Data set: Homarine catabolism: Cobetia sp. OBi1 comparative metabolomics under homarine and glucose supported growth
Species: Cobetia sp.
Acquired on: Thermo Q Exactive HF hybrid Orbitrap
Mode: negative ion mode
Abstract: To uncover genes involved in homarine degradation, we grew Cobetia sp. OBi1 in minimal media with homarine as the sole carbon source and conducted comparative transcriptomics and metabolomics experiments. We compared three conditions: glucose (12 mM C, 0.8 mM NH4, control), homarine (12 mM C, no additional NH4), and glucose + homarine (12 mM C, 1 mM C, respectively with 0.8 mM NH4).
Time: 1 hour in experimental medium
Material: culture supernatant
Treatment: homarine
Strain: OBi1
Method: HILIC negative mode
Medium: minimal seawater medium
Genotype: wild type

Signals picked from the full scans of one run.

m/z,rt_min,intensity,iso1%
100.039,6.22,7.8e4,-
124.031,6.22,7.2e4,-
475.191,6.22,6.7e4,-
212.132,6.24,1.1e5,-
61.027,6.24,8.8e4,-
231.034,6.24,7.1e4,-
82.040,6.25,3.8e5,-
61.001,6.25,3.4e5,-
91.029,6.25,2.8e5,-
92.024,6.25,2.5e5,-
65.013,6.25,2.3e5,-
132.056,6.25,2.3e5,-
258.045,6.25,2.2e5,-
110.035,6.25,1.5e5,-
119.034,6.25,1.4e5,-
134.035,6.25,1.4e5,-
120.056,6.25,1.1e5,-
169.098,6.28,1.1e5,-
248.080,6.31,2.3e5,-
123.970,6.31,1.8e5,-
242.013,6.33,1.0e5,-
194.906,6.33,9.3e4,-
124.009,6.33,5.5e4,-
194.994,6.34,2.1e5,-
158.016,6.34,8.0e4,-
115.003,6.37,5.4e4,-
107.060,6.40,1.0e5,-
193.050,6.42,1.7e5,-
161.045,6.42,1.6e5,-
355.188,6.42,1.0e5,-
111.055,6.43,2.0e5,-
97.040,6.43,1.1e5,-
148.051,6.43,1.1e5,-
124.051,6.43,8.3e4,-
112.985,6.43,4.9e4,-
61.027,6.45,8.4e4,-
107.024,6.45,7.8e4,-
236.953,6.45,7.0e4,-
157.086,6.45,6.8e4,-
61.978,6.46,7.3e4,-
215.083,6.46,5.9e4,-
210.950,6.48,9.4e4,-
337.331,6.48,8.1e4,-
72.008,6.48,7.7e4,-
211.946,6.49,1.1e5,-
149.060,6.49,1.1e5,-
93.020,6.49,1.0e5,-
212.238,6.49,8.3e4,-
292.192,6.49,7.1e4,-
61.017,6.51,2.4e5,-
312.173,6.51,1.1e5,-
221.155,6.51,1.0e5,-
273.077,6.51,8.6e4,-
93.017,6.51,6.0e4,-
313.932,6.52,1.2e5,-
227.160,6.52,1.2e5,-
68.024,6.52,8.4e4,-
219.175,6.52,7.7e4,-
100.039,6.52,6.6e4,-
109.941,6.54,8.4e4,-
194.906,6.54,7.4e4,-
190.002,6.55,1.1e5,-
124.983,6.55,6.8e4,-
61.005,6.55,6.4e4,-
82.029,6.57,4.1e5,-
136.051,6.57,3.6e5,-
68.013,6.57,3.5e5,-
120.056,6.57,3.3e5,-
121.051,6.57,3.2e5,-
95.024,6.57,2.9e5,-
123.055,6.57,2.8e5,-
65.997,6.57,2.8e5,-
322.070,6.57,2.7e5,-
148.051,6.57,2.6e5,-
163.062,6.57,2.5e5,-
133.050,6.57,2.5e5,-
134.035,6.57,2.3e5,-
150.067,6.57,1.8e5,-
157.051,6.57,1.8e5,-
111.019,6.57,1.2e5,-
74.024,6.57,1.1e5,-
96.008,6.57,7.7e4,-
281.249,6.57,7.4e4,-
135.035,6.60,8.4e4,-
212.018,6.63,1.2e5,-
497.173,6.63,9.0e4,-
239.095,6.63,8.4e4,-
61.027,6.63,7.8e4,-
85.028,6.64,2.4e5,-
114.019,6.66,2.0e5,-
184.002,6.66,1.6e5,-
140.986,6.66,1.0e5,-
146.024,6.66,9.9e4,-
194.502,6.66,9.1e4,-
203.489,6.67,2.1e5,-
227.058,6.67,1.1e5,-
257.969,6.67,9.5e4,-
253.087,6.67,8.6e4,-
254.013,6.67,7.7e4,-
63.961,6.69,6.9e4,-
61.036,6.72,7.6e4,-
81.045,6.73,3.5e5,-
105.045,6.73,3.3e5,-
134.035,6.73,3.1e5,-
186.078,6.73,3.0e5,-
121.051,6.73,2.8e5,-
133.051,6.73,2.7e5,-
110.035,6.73,2.6e5,-
120.056,6.73,2.5e5,-
131.036,6.73,2.4e5,-
163.062,6.73,2.3e5,-
124.051,6.73,2.2e5,-
130.040,6.73,2.1e5,-
171.067,6.73,1.9e5,-
99.019,6.73,1.8e5,-
100.039,6.73,1.4e5,-
173.083,6.73,1.2e5,-
146.072,6.73,1.1e5,-
191.997,6.73,7.4e4,-
173.990,6.74,2.0e5,-
170.996,6.74,6.2e4,-
239.096,6.74,5.8e4,-
411.091,6.76,2.2e5,-
346.957,6.76,1.7e5,-
433.073,6.76,1.3e5,-
152.002,6.76,8.8e4,-
61.001,6.77,2.5e5,-
61.998,6.77,2.1e5,-
440.049,6.77,7.5e4,-
122.975,6.79,3.3e5,-
368.973,6.79,1.4e5,-
194.973,6.80,1.7e5,-
79.956,6.80,1.3e5,-
206.163,6.82,1.4e5,-
91.980,6.82,5.6e4,-
82.040,6.83,3.8e5,-
65.013,6.83,2.4e5,-
111.019,6.83,8.5e4,-
312.173,6.85,1.0e5,-
121.051,6.85,9.0e4,-
152.986,6.86,3.4e5,-
103.039,6.86,2.0e5,-
227.997,6.86,7.1e4,-
137.024,6.89,1.8e5,-
144.029,6.91,8.2e4,-
93.017,6.91,5.8e4,-
144.066,6.92,1.8e5,-
161.045,6.92,8.4e4,-
87.019,6.92,6.7e4,-
129.055,6.94,7.4e4,-
61.036,6.94,6.6e4,-
227.155,6.97,7.9e4,-
143.071,6.97,6.0e4,-
112.985,6.97,5.1e4,-
224.038,6.98,6.2e4,-
219.175,6.98,5.8e4,-
330.150,6.98,4.8e4,-
326.188,7.00,8.0e4,-
322.070,7.01,1.2e5,-
283.630,7.01,7.7e4,-
232.925,7.01,7.2e4,-
94.029,7.03,3.9e5,-
113.035,7.03,1.9e5,-
61.001,7.04,2.6e5,-
96.984,7.04,2.1e5,-
297.077,7.04,4.5e4,-
138.019,7.06,3.8e5,-
137.986,7.06,2.9e5,-
123.901,7.06,6.7e4,-
131.034,7.06,5.8e4,-
194.013,7.07,2.4e5,-
119.034,7.07,1.2e5,-
72.008,7.07,7.6e4,-
111.019,7.07,5.9e4,-
337.907,7.09,1.1e5,-
157.012,7.09,9.9e4,-
61.036,7.09,9.1e4,-
115.033,7.09,9.1e4,-
140.986,7.10,9.4e4,-
162.077,7.10,9.3e4,-
123.968,7.10,4.2e4,-
82.040,7.12,3.8e5,-
68.013,7.12,2.2e5,-
188.093,7.12,9.8e4,-
159.066,7.12,7.9e4,-
240.091,7.12,4.6e4,-
130.087,7.13,6.3e4,-
272.024,7.13,5.3e4,-
61.003,7.15,1.6e5,-
227.156,7.15,9.8e4,-
190.002,7.16,1.9e5,-
228.033,7.16,6.4e4,-
80.916,7.18,4.2e5,-
239.096,7.19,1.2e5,-
178.996,7.19,9.8e4,-
131.084,7.24,3.5e5,-
152.035,7.24,2.8e5,-
169.098,7.24,1.3e5,-
189.983,7.24,1.3e5,-
93.034,7.25,3.1e5,-
